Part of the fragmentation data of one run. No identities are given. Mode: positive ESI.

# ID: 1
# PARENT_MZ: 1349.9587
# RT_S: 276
- 414.2985  100
- 415.3017  29
- 416.3058  4
- 432.3093  58
- 433.3126  16
- 434.3162  3
- 450.3195  36
- 451.3237  10
- 899.6353  56
- 900.6388  32
- 901.6419  11
- 902.6450  2

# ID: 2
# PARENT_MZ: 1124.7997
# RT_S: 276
- 339.2656  2
- 414.2984  100
- 415.3016  31
- 416.3052  4
- 432.3087  63
- 433.3123  19
- 434.3169  3
- 450.3198  43
- 451.3235  13
- 452.3268  2
- 899.6354  61
- 900.6380  34
- 901.6422  11
- 902.6445  2

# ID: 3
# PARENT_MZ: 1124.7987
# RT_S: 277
- 414.2983  100
- 415.3020  28
- 416.3065  5
- 432.3093  61
- 433.3129  18
- 434.3172  3
- 446.2895  3
- 450.3202  36
- 451.3247  11
- 899.6345  48
- 900.6396  27
- 901.6452  9
- 902.6415  2

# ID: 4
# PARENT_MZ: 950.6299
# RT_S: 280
- 339.2652  10
- 353.2459  6
- 410.2682  5
- 414.2986  100
- 415.3013  24
- 416.3089  6
- 428.2777  29
- 429.2803  8
- 430.2903  6
- 432.3084  14
- 446.2898  25
- 447.2924  9
- 450.3247  6
- 462.2650  10
- 464.2817  43
- 465.2858  14
- 480.2760  31
- 481.2798  9
- 482.2902  7
- 498.2850  9
- 500.2928  7
- 501.3113  4

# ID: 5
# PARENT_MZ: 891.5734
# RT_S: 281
- 335.2352  8
- 339.2665  4
- 353.2455  14
- 371.2562  11
- 410.2674  8
- 414.2986  27
- 415.3041  3
- 428.2787  31
- 429.2791  4
- 432.3092  2
- 446.2875  100
- 447.2912  14

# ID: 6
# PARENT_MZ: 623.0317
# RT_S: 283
- 269.9365  5
- 287.9468  5
- 289.9437  8
- 291.9351  4
- 331.9520  11
- 333.9456  5
- 351.9594  11
- 353.9510  5
- 373.9618  5
- 393.9702  22
- 413.9760  16
- 415.9715  18
- 455.9864  20
- 457.9789  7
- 475.9950  25
- 477.9891  40
- 478.9854  4
- 540.0047  100
- 541.0089  14
- 558.0184  33
- 559.0222  5
- 623.0305  86

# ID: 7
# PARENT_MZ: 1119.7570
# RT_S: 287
- 412.2827  2
- 430.2921  37
- 431.2971  11
- 448.3032  100
- 449.3069  28
- 450.3123  5
- 895.6019  52
- 896.6050  31
- 897.6108  10
- 898.6112  3

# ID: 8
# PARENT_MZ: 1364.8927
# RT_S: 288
- 430.2910  4
- 448.3036  18
- 449.3068  8
- 450.3107  2
- 465.3290  8
- 466.3324  4
- 470.2845  100
- 471.2882  28
- 472.2890  4
- 895.6012  6
- 896.6044  8
- 897.6100  4
- 917.5859  13
- 918.5885  7
- 919.5916  2

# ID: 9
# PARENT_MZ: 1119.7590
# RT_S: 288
- 412.2847  2
- 430.2934  39
- 431.2969  12
- 432.3001  2
- 448.3039  100
- 449.3071  29
- 450.3103  5
- 895.6031  60
- 896.6067  34
- 897.6090  12
- 898.6149  3

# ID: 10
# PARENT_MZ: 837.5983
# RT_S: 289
- 319.2400  5
- 337.2499  23
- 338.2542  6
- 354.2756  4
- 355.2614  26
- 356.2643  7
- 372.2864  10
- 373.2827  2
- 390.2976  6
- 412.2829  16
- 413.2881  4
- 414.2968  2
- 430.2925  100
- 431.2963  28
- 432.3012  5
- 446.2869  4
- 448.3022  46
- 449.3073  13
- 450.3138  2
- 837.5967  2

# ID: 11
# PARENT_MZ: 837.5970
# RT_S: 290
- 319.2408  5
- 337.2486  23
- 338.2545  7
- 354.2786  3
- 355.2591  30
- 356.2661  8
- 371.1870  3
- 372.2824  5
- 373.2789  4
- 390.2967  4
- 412.2823  19
- 413.2864  5
- 414.2971  4
- 430.2924  100
- 431.2954  28
- 432.3004  6
- 448.3039  44
- 449.3080  13
- 450.3105  2

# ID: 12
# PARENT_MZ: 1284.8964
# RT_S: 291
- 337.2201  5
- 355.2616  2
- 412.2847  3
- 430.2921  49
- 431.2909  14
- 432.2970  3
- 448.2280  8
- 448.3035  100
- 449.3064  26
- 450.3072  5
- 837.5970  8
- 838.5985  6
- 895.6110  12
- 896.6082  9
- 897.6277  3

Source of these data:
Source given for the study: animalia
MS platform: maXis
Preparation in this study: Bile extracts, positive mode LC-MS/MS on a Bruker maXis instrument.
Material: bile
Method: positive mode LC-MS/MS, maXis
Title: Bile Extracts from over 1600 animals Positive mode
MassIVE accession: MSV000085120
